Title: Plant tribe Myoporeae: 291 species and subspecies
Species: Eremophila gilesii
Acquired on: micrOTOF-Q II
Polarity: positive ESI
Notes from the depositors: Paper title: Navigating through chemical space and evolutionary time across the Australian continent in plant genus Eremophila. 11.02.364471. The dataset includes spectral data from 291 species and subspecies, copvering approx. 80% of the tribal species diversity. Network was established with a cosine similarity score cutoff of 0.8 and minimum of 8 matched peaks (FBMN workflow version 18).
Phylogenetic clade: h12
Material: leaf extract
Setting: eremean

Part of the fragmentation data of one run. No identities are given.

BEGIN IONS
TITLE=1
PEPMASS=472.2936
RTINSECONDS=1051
95.0868 10
107.0888 4
121.1027 4
123.1151 7
133.0993 4
135.1197 7
147.0440 100
148.0464 10
149.1288 6
165.0496 4
175.1420 5
177.1616 5
185.1290 4
187.1505 4
201.1605 5
205.1552 7
215.1778 4
219.1748 4
255.2040 5
301.2189 15
303.2349 8
319.2266 50
320.2351 12
407.3324 7
424.3264 8
425.3337 5
425.3741 5
470.3387 43
END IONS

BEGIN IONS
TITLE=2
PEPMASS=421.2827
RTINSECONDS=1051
81.0706 30
83.0491 100
93.0705 19
95.0859 31
105.0679 19
107.0841 12
109.0986 36
119.0845 12
121.1017 30
123.1151 46
131.0845 15
133.1031 17
135.1160 39
147.1169 23
149.1324 17
159.1165 13
161.1285 22
173.1297 13
175.1482 19
193.1562 16
221.1529 13
233.1551 13
267.2109 26
275.2346 18
285.2217 22
303.2285 94
304.2353 28
321.2460 18
END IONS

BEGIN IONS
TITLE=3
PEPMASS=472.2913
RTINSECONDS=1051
81.0688 5
95.0851 13
107.0874 7
109.1033 7
119.0489 6
121.1000 7
123.1176 4
145.1023 6
147.0446 100
148.0466 14
163.1461 4
165.0561 5
173.1322 4
175.1458 6
189.1595 4
205.1564 5
234.1785 5
255.2133 6
273.2172 8
285.2221 6
301.2177 13
302.2291 4
303.2326 12
319.2307 38
320.2311 8
321.2349 7
425.3356 7
470.3320 35
END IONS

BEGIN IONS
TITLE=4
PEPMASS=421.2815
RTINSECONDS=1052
67.0515 12
81.0701 19
83.0497 100
83.0838 15
93.0685 13
95.0846 26
107.0843 25
109.1012 21
121.1007 22
123.1170 60
133.1005 11
135.1161 27
145.0993 10
147.1156 34
149.1269 18
159.1167 13
161.1343 20
173.1356 21
175.1435 13
187.1551 14
193.1615 11
221.1503 17
233.1498 12
257.2254 21
285.2178 14
303.2310 100
304.2343 18
321.2380 21
END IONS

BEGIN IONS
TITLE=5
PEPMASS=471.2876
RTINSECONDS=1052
95.0852 8
97.0973 4
109.1002 6
119.0454 5
121.1017 6
123.1154 5
135.1157 7
137.1307 4
147.0442 100
148.0483 10
161.1358 4
165.0568 3
175.1455 5
177.1626 6
189.1670 5
201.1660 4
205.1585 6
235.1705 5
273.2163 4
301.2166 11
303.2321 11
319.2274 22
320.2396 6
321.2453 6
407.3308 4
423.3218 6
425.3384 5
469.3299 48
END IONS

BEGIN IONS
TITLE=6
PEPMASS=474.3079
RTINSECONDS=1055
83.0868 4
95.0869 8
107.0845 6
109.1006 5
121.1013 5
123.1177 16
133.1043 4
135.1162 6
147.1166 5
149.1326 4
159.1164 3
163.1447 3
175.1503 4
187.1481 5
221.1569 8
233.1524 6
257.2217 7
267.2093 10
275.2346 7
285.2213 19
286.2175 4
303.2301 100
304.2348 20
321.2435 38
322.2471 9
339.2503 6
439.2856 6
457.2923 4
END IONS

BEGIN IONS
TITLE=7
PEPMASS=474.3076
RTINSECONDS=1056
83.0863 3
95.0865 7
107.0862 4
109.0997 7
121.0991 6
123.1180 13
135.1162 4
147.1153 5
149.1310 4
159.1169 4
161.1331 4
163.1426 4
175.1499 5
221.1537 5
233.1523 8
257.2268 7
267.2115 12
275.2424 6
285.2198 24
286.2243 6
303.2314 100
304.2369 21
305.2380 3
321.2449 30
322.2460 8
339.2485 4
439.2841 8
457.2955 4
END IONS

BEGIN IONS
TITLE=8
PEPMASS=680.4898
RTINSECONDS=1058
123.1155 4
139.1117 3
169.1235 4
303.2324 6
305.2293 3
307.2272 30
308.2331 6
321.2416 5
322.2399 5
325.2387 15
339.2525 100
340.2577 34
340.3858 4
341.2625 11
355.2529 3
661.4606 4
END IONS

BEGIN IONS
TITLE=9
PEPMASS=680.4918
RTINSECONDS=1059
123.1178 2
127.1064 2
139.1147 1
169.1229 2
283.2106 1
285.2285 1
289.2178 1
291.2235 1
303.2255 3
303.2701 2
305.2370 1
306.2910 1
307.2258 12
308.2376 2
319.2066 1
321.2396 5
322.2450 2
323.2426 1
325.2365 9
326.2362 2
326.2836 2
337.2370 1
339.2530 100
339.4077 3
340.2550 21
341.2604 4
370.7036 1
490.3059 1
END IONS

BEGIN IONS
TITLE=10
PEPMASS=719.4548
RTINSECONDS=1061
135.0682 7
185.1355 6
285.1774 15
285.2430 14
286.2332 6
287.2020 6
303.2325 31
313.1739 12
319.2262 15
320.2320 13
321.2378 43
331.1915 22
332.1965 14
339.2548 100
340.2659 26
341.2716 9
345.2054 35
347.2199 14
353.2291 8
363.2155 64
363.3465 7
364.2118 16
365.2355 9
381.2150 7
606.5561 6
701.4665 67
702.4606 21
703.4614 10
END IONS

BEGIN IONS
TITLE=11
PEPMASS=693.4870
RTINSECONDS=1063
135.1146 6
199.1269 8
211.1410 5
289.2528 5
301.2144 6
303.2312 10
305.2482 18
306.2541 15
307.2631 18
317.2055 8
319.2238 12
321.2446 17
325.2758 100
326.2794 26
327.2798 5
336.2131 5
337.2325 12
339.2509 29
339.3435 6
340.2560 16
351.2201 27
353.2323 6
355.2461 8
369.2334 5
673.5256 5
675.4830 10
676.4411 5
676.5766 5
END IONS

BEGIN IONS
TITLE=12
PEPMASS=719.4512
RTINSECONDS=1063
149.1316 5
241.2080 5
285.1956 8
287.1953 8
303.2320 17
305.2235 7
313.1751 15
314.1811 5
319.2322 17
321.2444 41
322.2409 10
331.1887 13
335.2172 7
339.2520 100
340.2528 24
341.2702 5
345.2081 30
346.2113 7
347.2169 29
353.2247 6
363.2147 79
364.2222 17
365.2375 6
669.4850 5
685.4922 5
701.4630 55
702.4600 28
703.4603 16
END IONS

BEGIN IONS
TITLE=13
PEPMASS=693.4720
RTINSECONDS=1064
123.1156 6
155.1031 6
199.1259 11
303.2361 8
305.2474 30
306.2457 6
307.2661 15
319.2207 10
321.2354 17
322.2294 8
325.2755 100
326.2702 20
335.2607 6
337.2418 11
339.2490 48
339.3177 11
340.2616 15
341.2720 6
351.2176 38
353.2324 6
369.2274 11
657.4556 10
659.5217 8
673.4540 7
674.4620 8
675.4769 15
675.5546 6
676.5056 6
END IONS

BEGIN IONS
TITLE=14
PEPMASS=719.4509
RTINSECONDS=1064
123.1191 6
241.1870 6
285.1861 12
287.1987 11
299.2545 5
303.2298 18
304.2443 8
305.2213 5
313.1804 8
319.2333 11
321.2388 24
322.2445 6
331.1812 17
332.1981 5
335.2198 7
339.2526 100
340.2566 23
345.2097 27
347.2196 28
363.2162 81
364.2167 11
365.2414 9
683.4315 6
701.4554 52
702.4661 23
702.6321 7
703.4768 14
704.4721 7
END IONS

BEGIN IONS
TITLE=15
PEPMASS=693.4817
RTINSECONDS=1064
181.1162 5
289.2516 9
303.2361 12
304.2328 5
305.2465 31
307.2583 15
319.2183 7
319.2655 5
320.2326 5
321.2502 13
322.2519 6
325.2721 100
326.2764 25
335.2199 7
337.2372 7
339.2497 48
340.2531 19
351.2123 21
353.2342 16
369.2280 12
370.3198 5
657.4756 10
658.4631 6
675.4707 13
675.5927 6
676.5081 6
691.5318 5
691.6236 5
END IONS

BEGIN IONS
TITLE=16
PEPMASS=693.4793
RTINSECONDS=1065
135.1127 7
137.1331 7
257.1657 6
265.2487 6
269.2239 6
289.2477 6
303.2266 17
305.2444 29
306.2506 9
307.2531 15
308.2317 6
317.2099 8
321.2377 21
322.2551 8
325.2738 100
326.2805 17
333.2047 6
335.2160 8
337.2390 8
339.2547 66
340.2551 26
351.2148 20
352.2473 6
353.2343 8
355.2978 6
369.2257 7
675.4627 13
676.5072 7
END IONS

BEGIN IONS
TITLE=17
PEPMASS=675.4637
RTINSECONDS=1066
123.1183 8
285.2208 6
301.2204 10
303.2321 25
304.2340 11
305.2016 6
305.2372 8
307.2821 7
317.2138 18
318.2197 8
319.2209 40
320.2296 8
321.2440 30
322.2456 11
325.2775 15
335.2195 35
336.2249 14
337.2330 10
339.2528 100
340.2562 24
341.2618 11
621.4487 8
639.4577 13
640.4757 6
657.4676 65
658.4723 30
658.5620 7
673.4601 17
END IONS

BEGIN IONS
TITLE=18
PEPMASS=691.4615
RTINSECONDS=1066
121.0997 5
123.1164 10
149.1366 6
199.1441 8
285.2295 6
289.2532 7
301.2107 8
303.2334 17
304.2368 5
305.2439 15
317.2051 9
319.2282 19
321.2478 21
322.2393 6
325.2735 54
326.2782 5
335.2168 18
337.2300 19
339.2527 100
340.2571 25
351.2119 17
352.2143 6
353.2299 23
655.4712 5
656.4572 5
657.4938 8
673.4736 7
675.4780 5
END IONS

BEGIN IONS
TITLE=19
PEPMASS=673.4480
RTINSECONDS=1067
121.1017 8
123.1151 11
135.1184 9
145.1005 8
273.2155 11
287.1947 14
299.2015 14
301.2141 22
303.2327 25
305.2095 10
305.2420 10
317.2083 55
318.2186 11
318.2572 8
319.2255 54
320.2260 9
321.2470 36
325.2819 8
335.2239 100
336.2225 25
337.2339 16
339.2527 94
340.2601 13
341.2492 8
621.4536 10
639.4611 18
657.4675 73
658.4421 10
END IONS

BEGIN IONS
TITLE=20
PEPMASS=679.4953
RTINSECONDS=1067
121.1007 3
123.1195 2
135.1164 6
137.1275 3
139.1125 3
167.1050 2
199.1270 3
289.2537 5
290.2852 3
303.2460 5
306.2473 3
307.2427 9
308.2726 4
320.2199 2
321.2474 4
322.2455 3
325.2741 100
326.2798 18
327.2704 2
337.2381 18
338.2373 4
339.2529 64
340.2607 16
341.2709 5
342.2787 3
343.2828 3
353.2308 2
355.2427 7
END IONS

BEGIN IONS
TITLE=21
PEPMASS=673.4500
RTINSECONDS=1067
123.1152 17
147.1167 9
271.2098 11
285.2318 11
299.2074 15
301.2201 29
303.2309 39
305.2068 10
317.2113 80
318.2209 15
319.2269 44
320.2324 17
321.2447 36
325.2617 9
335.2238 99
336.2253 34
337.2349 13
339.2531 99
340.2689 14
353.2393 14
622.4821 8
637.4373 9
639.4559 24
655.4639 20
656.4479 10
657.4695 62
658.4742 17
673.4598 100
END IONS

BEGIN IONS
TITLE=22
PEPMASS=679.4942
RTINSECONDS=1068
121.0998 4
123.1169 3
139.1146 2
153.1240 3
161.1291 2
235.0830 2
289.2636 3
303.2388 2
304.2299 4
305.2548 3
307.2276 12
308.2670 2
319.2245 3
321.2460 5
322.2531 3
325.2718 100
326.2750 17
337.2354 17
338.2350 3
338.3040 2
339.2507 37
340.2562 9
341.2653 9
342.2793 2
342.3130 3
355.2546 5
356.2567 4
660.5236 2
END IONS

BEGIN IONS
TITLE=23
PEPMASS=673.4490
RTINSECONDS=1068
107.0826 13
159.1170 8
211.1486 9
271.2099 8
299.2027 16
300.1986 8
301.2169 27
302.2162 10
303.2267 25
305.2139 10
317.2092 78
318.2107 17
319.2238 86
320.2291 8
321.2457 54
322.2437 10
335.2219 100
336.2192 25
336.2860 9
337.2381 14
339.2530 94
340.2519 18
353.2419 8
638.4164 8
639.4521 24
655.4636 14
657.4739 56
658.4772 13
END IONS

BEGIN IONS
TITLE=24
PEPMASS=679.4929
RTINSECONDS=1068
121.1035 2
127.1091 2
135.1178 2
139.1163 6
149.1302 2
165.1744 2
181.1262 3
197.1185 2
199.1285 5
289.2594 4
303.2299 9
305.2546 3
307.2640 8
319.2066 3
321.2452 5
322.2425 5
325.2754 100
326.2774 27
327.2891 4
337.2356 18
338.2373 7
339.2557 36
340.2554 12
340.3515 2
341.2697 11
342.2673 2
355.2441 8
501.4576 2
END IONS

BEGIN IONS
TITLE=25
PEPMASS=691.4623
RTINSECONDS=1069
127.1156 5
285.2332 7
303.2308 23
304.2411 7
305.2415 9
307.2298 5
307.2704 6
317.2059 8
318.2061 9
319.2300 32
320.2316 6
321.2401 31
322.2461 9
325.2729 71
335.2185 9
337.2355 15
339.2534 100
340.2559 28
341.2609 7
351.2187 14
353.2312 28
355.2453 5
369.2281 4
655.4366 8
656.4761 5
673.4607 12
674.4759 5
675.4803 5
END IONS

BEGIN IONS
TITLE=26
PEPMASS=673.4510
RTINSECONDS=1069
95.0888 9
121.1034 9
253.1849 10
271.2102 11
285.2172 17
299.2003 22
301.2124 22
303.2347 41
304.2368 10
305.2584 10
317.2142 53
318.2133 13
319.2229 75
320.2301 11
321.2413 23
325.2742 9
335.2242 81
336.2304 14
337.2386 19
339.2541 100
340.2587 24
353.2552 10
621.4502 9
637.4391 8
639.4452 15
657.4708 49
658.4720 13
658.5698 9
END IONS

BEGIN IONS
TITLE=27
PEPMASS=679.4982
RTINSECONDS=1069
111.0785 3
123.1164 3
124.1233 2
139.1135 6
184.0796 2
199.1352 7
271.2974 3
289.2467 5
303.2354 5
305.2408 5
306.2563 3
307.2613 8
307.3128 3
321.2350 4
325.2727 100
326.2762 24
327.2763 5
337.2346 24
338.2401 4
339.2500 28
340.2668 5
341.2699 13
342.2824 3
343.2856 3
355.2407 13
356.2206 3
659.4950 2
660.4807 3
END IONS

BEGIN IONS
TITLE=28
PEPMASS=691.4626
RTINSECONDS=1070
255.2089 4
285.2137 6
301.2169 9
303.2310 14
305.2263 3
307.2165 3
307.2659 3
317.2086 3
319.2267 31
320.2356 6
321.2391 31
322.2417 7
325.2719 43
326.2765 5
333.2001 5
335.2215 6
337.2302 11
339.2529 100
340.2577 21
351.2306 8
353.2271 15
354.2489 3
355.2353 3
655.4351 5
656.4133 4
673.4603 9
674.4542 5
691.4655 7
END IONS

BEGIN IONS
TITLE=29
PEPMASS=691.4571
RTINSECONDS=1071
123.1161 4
285.2183 6
301.2160 9
303.2354 23
304.2311 5
305.2476 4
317.2094 5
319.2285 46
320.2315 10
321.2418 36
322.2371 6
323.2396 6
325.2756 36
326.2865 4
335.2226 10
337.2358 6
338.2449 5
339.2538 100
340.2520 18
351.2137 9
353.2285 19
354.2388 6
355.2467 4
655.4706 7
673.4752 9
673.5518 7
674.4684 6
675.4629 4
END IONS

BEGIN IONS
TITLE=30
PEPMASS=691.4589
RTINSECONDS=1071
123.1181 5
183.1314 4
273.2198 4
285.2204 7
299.1983 5
301.2135 10
302.2191 4
303.2316 16
304.2348 7
305.2065 3
317.2066 7
319.2250 41
320.2316 7
321.2448 34
322.2516 10
325.2724 25
325.3294 8
335.2199 11
337.2365 11
338.2540 6
339.2522 100
340.2624 18
353.2454 20
354.2354 4
354.2811 4
655.4581 6
673.4630 7
674.4529 7
END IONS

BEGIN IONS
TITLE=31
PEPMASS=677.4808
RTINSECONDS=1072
123.1179 8
127.1127 8
195.1414 7
301.2140 7
303.2298 14
305.2455 11
307.2651 25
308.2696 8
317.2059 37
318.2132 12
319.2195 14
321.2397 20
323.2532 9
325.2726 100
326.2778 22
335.2274 19
336.2353 7
337.2373 22
339.2546 31
340.2508 10
341.2679 31
353.2350 16
355.2535 15
641.4750 15
642.4637 12
643.4450 11
659.4865 20
660.4887 9
END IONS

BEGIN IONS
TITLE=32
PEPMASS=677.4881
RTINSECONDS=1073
299.2063 7
301.2241 7
303.2329 7
305.2543 23
307.2614 21
308.2676 11
317.2082 38
318.2073 8
319.2295 18
321.2365 11
325.2727 100
326.2821 13
335.2190 29
336.2377 13
337.2348 18
338.2492 7
339.2465 42
340.2575 12
341.2714 49
342.2744 9
353.2517 9
355.2530 26
641.4708 12
641.5911 7
642.4836 8
659.4933 20
659.5796 11
660.4828 12
END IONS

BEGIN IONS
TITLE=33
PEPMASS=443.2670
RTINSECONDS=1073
81.0679 17
83.0858 12
95.0841 26
105.0357 39
107.0852 12
109.1006 21
119.0849 16
121.1010 21
123.0794 9
123.1177 44
133.1018 11
135.1153 21
147.1187 14
149.1310 18
159.1179 10
161.1303 17
163.1487 11
175.1478 14
187.1509 12
193.1560 14
233.1503 11
257.2191 10
267.2185 16
275.2386 14
285.2230 29
303.2302 100
304.2372 18
321.2425 15
END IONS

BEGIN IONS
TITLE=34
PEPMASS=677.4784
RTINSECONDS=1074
95.0910 11
109.0652 11
149.1311 11
289.2488 11
299.2031 15
303.2374 12
305.2467 14
307.2589 39
308.3101 11
317.2104 57
318.2250 16
319.2568 12
321.2417 21
323.2475 13
325.2700 100
326.2773 14
335.2208 41
336.2145 12
337.2375 23
339.2534 32
341.2708 40
355.2518 21
623.4527 11
641.4760 20
642.4879 12
657.4652 11
659.4814 29
660.4759 14
END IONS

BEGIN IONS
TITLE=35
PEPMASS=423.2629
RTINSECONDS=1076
81.0700 24
91.0525 13
95.0862 27
107.0853 37
109.0993 28
111.0804 12
121.1034 39
123.1170 19
133.1035 23
135.0797 24
135.1163 21
137.0983 13
137.1300 29
145.0967 17
147.1168 17
149.1356 13
153.0904 100
159.1133 14
163.0767 25
175.1475 15
181.0903 21
233.1546 14
271.2052 14
299.2047 22
303.2366 21
317.2105 30
319.2298 13
335.2215 18
END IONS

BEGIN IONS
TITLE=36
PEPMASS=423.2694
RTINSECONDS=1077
81.0693 59
93.0694 21
95.0864 41
107.0863 53
109.1035 47
121.1009 81
123.1163 44
133.1028 19
135.0812 21
135.1168 31
137.1330 26
139.1083 17
147.1133 22
149.1333 26
153.0906 77
159.1184 18
161.1319 20
163.0739 17
181.0849 25
201.1620 20
267.2197 19
285.2180 29
299.2067 24
303.2355 100
304.2379 28
317.2186 29
319.2229 17
335.2223 24
END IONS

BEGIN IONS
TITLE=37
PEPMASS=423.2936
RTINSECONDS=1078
81.0712 23
93.0696 13
95.0847 31
107.0845 32
109.1031 25
119.0830 15
121.1037 22
123.1167 43
133.1038 18
135.1185 20
145.0983 12
147.1167 28
153.0916 32
161.1320 13
163.1464 12
173.1346 14
175.1489 14
179.1064 12
187.1550 14
201.1633 13
233.1553 15
257.2278 14
267.2117 12
285.2206 34
303.2305 100
304.2364 27
317.2067 13
321.2447 21
END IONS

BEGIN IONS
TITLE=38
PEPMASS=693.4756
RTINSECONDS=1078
123.1147 4
139.1106 9
181.1205 8
185.1235 5
199.1352 11
285.2119 4
301.2134 4
303.2339 26
304.2303 8
305.2396 5
319.2223 12
320.2235 12
321.2396 37
322.2403 16
325.2712 12
335.2168 9
337.2379 100
338.2430 15
338.2957 5
339.2521 90
340.2592 36
341.2610 8
353.2443 9
355.2481 29
356.2694 9
364.2123 5
673.4537 7
674.4783 5
END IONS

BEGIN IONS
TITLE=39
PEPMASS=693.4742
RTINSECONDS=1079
139.1123 25
171.1350 7
199.1326 18
241.1847 4
285.2330 5
301.2187 5
303.2296 23
304.2405 7
305.2524 4
317.2412 4
319.2227 16
321.2400 33
322.2457 15
325.2701 14
326.2741 6
335.2164 10
336.2187 5
337.2386 84
338.2394 22
339.2540 100
340.2522 30
340.3059 11
353.2337 10
355.1607 4
355.2526 31
356.2528 14
673.4603 9
674.4438 4
END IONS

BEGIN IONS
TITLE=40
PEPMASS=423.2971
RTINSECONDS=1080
81.0695 13
83.0852 10
93.0694 9
95.0849 27
107.0851 21
109.1012 24
119.0856 13
121.1014 20
123.1164 42
133.1010 14
135.1183 15
145.1014 10
147.1171 14
149.1333 12
159.1164 8
161.1319 12
163.1474 10
173.1330 9
175.1479 12
187.1487 10
221.1536 10
257.2257 8
267.2112 11
275.2384 10
285.2218 26
303.2314 100
304.2346 22
321.2406 21
END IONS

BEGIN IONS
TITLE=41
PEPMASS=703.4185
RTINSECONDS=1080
153.0880 6
155.1020 15
195.1044 6
199.1338 8
213.1147 14
233.1498 9
273.2136 6
291.2311 7
299.2112 6
303.2316 14
316.1832 7
317.2111 64
318.2100 17
319.2259 12
321.2451 11
333.2050 19
335.2257 18
336.2167 5
339.2544 16
340.2437 7
347.2124 6
349.1909 7
351.2190 24
367.2473 6
369.2269 100
370.2408 21
669.4464 5
701.4916 7
END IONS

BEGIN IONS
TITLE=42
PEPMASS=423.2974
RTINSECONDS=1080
81.0698 14
83.0854 9
93.0705 8
95.0857 25
107.0860 16
109.1007 20
119.0860 8
121.1009 20
123.1168 37
133.1014 13
135.1179 16
145.1013 10
147.1170 14
149.1316 15
159.1174 9
161.1327 15
163.1464 9
173.1309 8
175.1470 14
187.1482 11
233.1522 9
257.2246 11
267.2105 13
275.2369 10
285.2200 25
303.2320 100
304.2351 23
321.2434 24
END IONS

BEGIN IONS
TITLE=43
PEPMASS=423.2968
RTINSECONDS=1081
81.0694 14
83.0850 10
93.0703 9
95.0854 23
107.0858 17
109.1010 20
119.0857 9
121.1014 18
123.1167 35
133.1007 14
135.1168 17
145.1016 10
147.1169 14
149.1335 13
159.1167 9
161.1329 10
163.1479 9
173.1322 9
175.1475 12
187.1476 10
221.1531 8
233.1545 9
257.2242 12
267.2115 14
285.2211 27
303.2318 100
304.2343 19
321.2415 22
END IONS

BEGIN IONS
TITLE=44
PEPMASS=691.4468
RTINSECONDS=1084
121.1012 4
183.1340 4
199.1359 3
217.1539 3
257.2233 3
285.2258 3
301.2117 4
303.2322 17
304.2289 5
317.2137 3
319.2319 13
320.2234 9
321.2409 26
322.2466 5
325.2761 6
335.2230 18
336.2183 3
337.2339 18
338.2379 4
339.2522 100
340.2560 18
353.2287 9
354.2383 4
355.2427 8
655.4727 4
673.4592 9
674.4705 6
675.4661 3
END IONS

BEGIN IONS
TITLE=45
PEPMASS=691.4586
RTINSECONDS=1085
165.1242 4
183.1479 4
199.1362 5
213.1539 5
301.2193 4
303.2329 17
304.2328 6
305.2336 3
317.2106 6
319.2223 24
320.2375 4
321.2444 23
335.2180 19
336.2198 7
337.2419 26
338.2350 5
339.2518 100
340.2569 27
351.2351 3
351.2766 5
353.2295 16
354.2231 4
355.2484 11
356.2747 6
655.4678 7
673.4612 16
674.4626 8
675.4649 4
END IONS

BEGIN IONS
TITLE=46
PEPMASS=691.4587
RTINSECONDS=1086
149.1311 5
165.1322 4
183.1355 8
199.1284 6
285.2176 5
286.2121 4
301.2132 8
303.2339 23
304.2324 9
317.2125 7
319.2239 37
320.2307 5
321.2415 32
322.2480 5
325.2793 4
335.2175 23
337.2361 34
339.2532 100
340.2542 24
351.2254 5
353.2276 24
355.2431 14
371.2444 5
655.4430 6
673.4598 24
673.5757 6
674.4548 9
691.4673 6
END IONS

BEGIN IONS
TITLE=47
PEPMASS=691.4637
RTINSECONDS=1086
139.1114 5
153.0898 4
179.1026 4
183.1379 6
199.1318 7
257.2233 4
285.2245 5
299.1973 5
301.2191 6
303.2301 25
304.2330 6
317.2162 6
319.2264 33
320.2259 7
321.2388 36
322.2395 7
335.2191 17
337.2393 45
338.2450 8
339.2538 100
340.2535 22
353.2255 17
354.2242 6
355.2495 16
655.4594 4
673.4621 20
674.4849 10
691.4717 8
END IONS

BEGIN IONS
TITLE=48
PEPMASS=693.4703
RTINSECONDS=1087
139.1110 14
181.1243 10
199.1339 19
259.1942 5
285.2189 7
303.2298 35
305.2333 5
319.2298 29
320.2315 17
321.2412 33
322.2441 13
325.2844 9
335.2184 10
336.2132 7
336.2554 8
337.2371 99
338.2376 20
339.2488 100
340.2540 38
353.2310 11
354.2334 9
355.2469 33
356.2617 7
656.5076 6
673.4474 8
674.4498 8
675.4771 6
691.4902 5
END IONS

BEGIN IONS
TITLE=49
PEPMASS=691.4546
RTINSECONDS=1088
135.1170 5
139.1115 12
181.1193 4
267.2074 4
285.2294 4
287.2117 5
301.2209 10
303.2306 27
304.2371 6
317.2017 10
319.2244 38
320.2287 11
321.2416 45
322.2484 12
325.2831 5
333.2033 4
335.2213 10
337.2347 52
338.2412 6
339.2536 100
340.2543 30
353.2328 20
354.2308 5
355.2476 24
356.2518 6
655.4525 5
673.4678 17
674.4625 8
END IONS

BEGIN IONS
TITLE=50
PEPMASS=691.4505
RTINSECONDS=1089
163.1222 4
167.1079 4
183.1354 5
255.1976 3
285.2135 4
299.1951 4
303.2281 23
304.2350 5
317.2121 4
319.2268 30
320.2301 5
321.2422 28
322.2433 4
335.2220 15
336.2193 4
337.2349 33
338.2473 6
339.2521 100
340.2606 19
351.2216 6
353.2384 16
354.2242 5
355.2463 21
371.2878 3
655.4534 5
657.4485 4
673.4660 12
674.4792 4
END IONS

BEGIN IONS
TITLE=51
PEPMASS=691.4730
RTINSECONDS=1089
139.1167 5
169.1268 5
199.1291 4
285.2191 7
301.2116 5
303.2322 26
307.2383 5
317.2071 6
319.2236 36
321.2437 33
322.2489 8
325.3091 5
335.2143 11
337.2368 53
338.2466 8
339.2539 100
340.2610 26
341.2661 5
351.2101 6
352.2380 5
353.2338 15
354.2516 6
355.2476 17
371.2395 6
655.4406 6
673.4556 13
674.4642 10
691.4738 11
END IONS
